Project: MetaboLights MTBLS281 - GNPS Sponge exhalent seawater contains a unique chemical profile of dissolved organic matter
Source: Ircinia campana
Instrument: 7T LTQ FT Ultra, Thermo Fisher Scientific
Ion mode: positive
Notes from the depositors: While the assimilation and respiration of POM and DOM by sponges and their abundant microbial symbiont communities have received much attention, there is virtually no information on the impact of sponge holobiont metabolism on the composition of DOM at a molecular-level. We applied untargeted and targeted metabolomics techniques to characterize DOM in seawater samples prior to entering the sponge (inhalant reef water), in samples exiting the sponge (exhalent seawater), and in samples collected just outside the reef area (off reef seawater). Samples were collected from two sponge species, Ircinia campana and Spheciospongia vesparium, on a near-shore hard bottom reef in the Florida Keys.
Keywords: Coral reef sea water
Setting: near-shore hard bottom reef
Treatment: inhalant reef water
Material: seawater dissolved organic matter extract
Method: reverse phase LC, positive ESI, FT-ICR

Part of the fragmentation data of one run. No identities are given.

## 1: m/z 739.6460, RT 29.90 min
328.9722 325
384.1775 336
387.1610 310
542.4136 478
576.5557 474
592.9025 309
613.2296 319
642.3511 331
693.0578 558
694.3015 444
695.3487 486
696.4853 398
704.3493 319
709.5208 728
711.1044 362
715.9713 567
721.2073 999
721.7453 837

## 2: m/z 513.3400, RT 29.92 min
158.1453 116
298.1027 150
328.9926 124
337.8598 148
353.1408 130
371.2334 124
381.2816 115
441.8007 144
445.9494 120
452.2375 163
456.0485 116
467.0914 124
469.2467 576
470.2113 181
470.9719 117
477.0698 328
495.1907 999
496.1634 683

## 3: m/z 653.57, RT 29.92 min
326.2499 124
383.2937 375
461.3729 188
492.2690 136
506.1710 117
507.4085 240
535.8962 129
553.1461 169
557.8457 117
580.8150 120
607.2137 346
608.2407 160
609.4802 145
617.1909 334
625.2975 276
626.6174 151
635.3553 999
636.4199 210

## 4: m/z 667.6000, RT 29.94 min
403.2313 349
454.1360 228
465.1648 160
521.5004 197
531.3223 178
592.4562 155
594.6978 174
595.4980 154
600.2538 184
607.2471 506
621.3397 334
622.2050 321
623.3058 680
626.3875 326
636.3166 207
639.3280 306
649.4496 999
650.3782 394

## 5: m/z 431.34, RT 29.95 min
277.0468 44
303.1826 43
345.1961 64
357.0414 51
362.8163 144
370.2721 103
372.1367 51
375.2338 42
384.9469 56
387.1451 141
388.0923 69
395.1170 55
401.2454 83
403.1816 39
404.2290 56
413.2097 999
414.1548 305
415.1021 45

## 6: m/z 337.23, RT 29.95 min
177.0559 68
207.2014 67
208.0530 92
249.1742 103
266.2689 87
278.1994 100
291.2048 222
292.2435 151
293.2007 173
295.0759 168
296.2015 82
301.1827 84
309.1254 114
310.2638 173
319.1790 999
320.0990 539
322.2631 71
323.2650 91

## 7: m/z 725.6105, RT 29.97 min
362.2767 197
399.1317 130
431.1551 659
432.0782 999
449.0393 149
450.1754 138
524.3495 180
559.4666 131
623.2602 150
648.7119 136
658.0876 214
667.1168 166
681.1108 136
683.1561 186
684.4294 194
708.1946 245
708.9719 382
717.9192 246

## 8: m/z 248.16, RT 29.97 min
177.1330 121
188.1770 198
189.0988 157
190.0636 105
192.1290 205
202.0231 299
203.1135 255
204.2385 215
205.2004 182
206.0736 324
207.1498 121
218.2493 141
219.1722 139
220.1068 414
229.0541 153
230.1266 999
231.1604 275
233.0880 109

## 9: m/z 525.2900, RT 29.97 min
419.4070 104
425.2757 105
440.2477 111
454.2671 97
457.2401 176
461.1366 94
463.4179 130
466.2335 184
466.9109 140
478.9692 109
481.0398 422
482.4392 159
483.2645 95
488.9838 121
496.0379 168
497.1622 188
507.0801 999
508.1561 486

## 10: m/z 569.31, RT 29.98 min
367.1231 32
390.3077 26
403.2165 23
465.8578 16
468.1728 21
509.1953 20
509.7385 16
523.1896 44
523.9472 18
525.4168 55
526.3331 18
536.3386 18
541.3213 51
550.2397 36
551.2032 144
552.0919 44
553.1678 16
569.3021 999

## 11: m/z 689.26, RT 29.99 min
355.2790 188
424.4931 185
448.1960 187
520.4113 309
531.3062 259
533.3625 251
556.0645 203
561.1237 235
601.4476 310
609.0485 230
642.9418 442
644.3370 548
645.2471 781
652.4881 297
658.7908 225
670.3978 939
671.3179 999
674.2001 306

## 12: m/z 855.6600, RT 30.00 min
411.3867 556
466.9751 320
475.2351 344
488.1707 460
498.3126 272
534.2305 523
569.4168 402
667.6982 495
705.4752 436
758.5938 387
760.8802 557
765.5650 502
797.3418 537
808.8258 999
811.3153 288
824.9977 326
827.4599 697
837.4649 640

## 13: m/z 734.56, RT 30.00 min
296.2480 428
392.7469 408
421.9518 661
495.2452 294
510.2180 554
518.3473 286
550.0610 672
582.2946 344
649.3738 363
652.5750 360
668.9590 544
688.1434 366
689.8884 783
690.4060 548
693.0918 282
702.5025 410
716.1348 999
717.1245 296

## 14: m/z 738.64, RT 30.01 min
329.2970 295
370.2564 193
430.1071 324
483.0789 200
549.6476 317
551.2406 312
573.4510 276
663.2178 251
670.0698 461
678.5095 209
682.6356 339
694.5561 450
695.1867 237
696.5859 224
710.4149 271
711.3713 395
720.3143 373
721.1480 999

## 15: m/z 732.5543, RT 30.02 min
264.0783 175
278.0470 240
325.6517 167
356.2910 190
363.4251 204
413.9801 228
476.3723 195
478.1430 246
572.3919 510
630.1580 186
670.3454 263
686.2349 184
688.2296 397
696.4084 308
702.2871 232
714.3282 999
715.0768 281
715.7296 189

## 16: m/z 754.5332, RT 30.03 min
357.9845 25
372.3664 27
400.0762 21
406.2116 23
466.5233 21
571.3914 173
609.4865 31
686.4820 41
695.3543 999
710.2819 35
711.3464 22
726.4312 22
735.9286 31
736.6722 22

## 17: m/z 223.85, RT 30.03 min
123.1242 108
153.1044 127
163.0656 254
164.0292 366
165.0256 193
167.9864 158
176.9665 85
178.2036 274
179.0349 217
180.0868 101
181.0670 377
182.1147 212
182.8963 674
195.1721 189
205.0995 999
206.1234 899
207.0028 295
208.1770 141

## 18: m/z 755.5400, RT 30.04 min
343.1284 53
365.9007 72
382.3345 65
414.2438 107
458.1982 52
479.9631 47
545.7103 62
572.6154 202
611.4000 47
631.8989 71
667.4893 49
683.3035 183
695.3947 327
696.3610 999
697.3487 64
711.2457 76
724.7479 69
737.4014 142

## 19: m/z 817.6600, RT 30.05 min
360.9084 217
397.2030 562
406.9402 224
411.2930 251
465.5288 292
519.9705 310
521.3787 224
602.1072 589
619.4470 260
697.3463 248
715.8680 330
748.9469 221
759.6045 999
771.0729 389
773.5853 357
777.7415 293
789.5433 339
801.2350 494

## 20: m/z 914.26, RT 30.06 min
516.1825 427
593.5316 334
624.3390 830
637.7793 467
657.3732 334
679.6505 451
696.5650 330
738.3272 372
753.6440 405
756.6235 826
773.0967 566
799.3073 616
801.4816 368
829.2446 664
854.1860 999
868.1505 390
885.6825 380
895.4268 780

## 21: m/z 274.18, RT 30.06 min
188.1331 124
190.1105 182
214.0739 146
214.9992 262
215.9981 150
217.0309 147
218.1499 128
227.9998 275
229.2333 131
230.0776 290
231.1969 165
232.1741 280
244.1852 158
245.0972 127
246.0640 306
256.0870 999
257.1342 268
258.8944 230

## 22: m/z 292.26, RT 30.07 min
150.1291 26
169.1497 24
176.1257 25
203.0305 26
218.0689 37
219.1610 999
230.1248 27
232.1653 65
233.1151 71
246.1325 94
247.2607 37
248.1575 73
250.1585 56
251.0775 41
264.1080 54
274.1396 346
275.1181 156
277.0903 36

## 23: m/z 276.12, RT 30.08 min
188.2229 117
190.0681 113
202.1346 125
203.1953 97
214.1041 92
216.1094 215
217.1286 154
230.1072 194
231.1355 150
232.1190 172
232.9467 116
234.1052 291
240.0862 93
246.0930 111
248.1170 290
257.1019 226
258.1245 999
258.9601 143

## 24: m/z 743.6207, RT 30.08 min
403.4220 120
450.2325 140
489.4139 114
493.6589 109
526.4287 101
535.3661 139
549.3445 168
597.5871 110
675.4237 226
697.0582 173
699.3467 276
700.4344 272
707.8238 235
711.6068 239
724.8685 141
725.3857 999
726.5043 284
727.6696 104

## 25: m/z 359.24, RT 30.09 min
206.0809 103
288.1960 105
298.1673 174
300.1909 272
301.1242 183
302.1653 168
313.1237 217
314.3037 180
315.1220 307
316.1795 179
317.3176 215
318.0789 153
330.1856 198
331.1451 213
332.2010 145
340.2864 186
341.1584 999
342.1783 781

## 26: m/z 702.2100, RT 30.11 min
268.1948 353
297.1510 369
312.3109 425
333.3259 319
341.1097 398
401.1694 681
429.1610 938
444.8575 866
498.2934 775
573.2518 401
639.3694 584
655.9802 319
657.3231 654
658.3333 999
666.5220 712
683.0161 623
684.4430 443
685.2567 414

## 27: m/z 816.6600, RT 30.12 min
298.2368 126
444.2008 307
447.0141 222
451.4335 202
537.6441 180
545.5433 141
560.5302 149
602.5140 162
688.5502 146
756.8273 173
758.5818 999
774.2947 421
774.8253 125
780.4129 140
786.3013 153
797.9323 256
798.4442 186
800.3926 176

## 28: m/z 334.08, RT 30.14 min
234.1722 95
261.1906 87
272.0515 159
273.2239 117
274.0529 113
275.2313 133
287.1569 130
288.1119 278
289.0882 146
290.2188 192
292.2573 111
298.2660 77
304.2016 146
305.2671 107
306.2165 226
315.2114 589
316.1839 999
317.2505 169

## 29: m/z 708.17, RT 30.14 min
251.1162 327
367.2269 163
424.5048 159
505.5252 170
507.3079 220
520.1993 360
545.4407 219
561.1274 247
639.9705 184
643.8062 137
650.7162 197
662.0209 148
663.3146 897
664.2006 348
666.5379 282
671.8748 330
689.6519 444
690.3193 999

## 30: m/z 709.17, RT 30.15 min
327.8230 114
329.3188 138
414.3861 104
452.2864 199
522.2571 147
548.3075 227
583.0729 101
589.0503 259
592.3256 110
623.5974 105
641.3720 147
649.3855 208
663.3563 999
664.3644 284
665.3687 460
681.5114 172
691.0679 599
699.4282 154
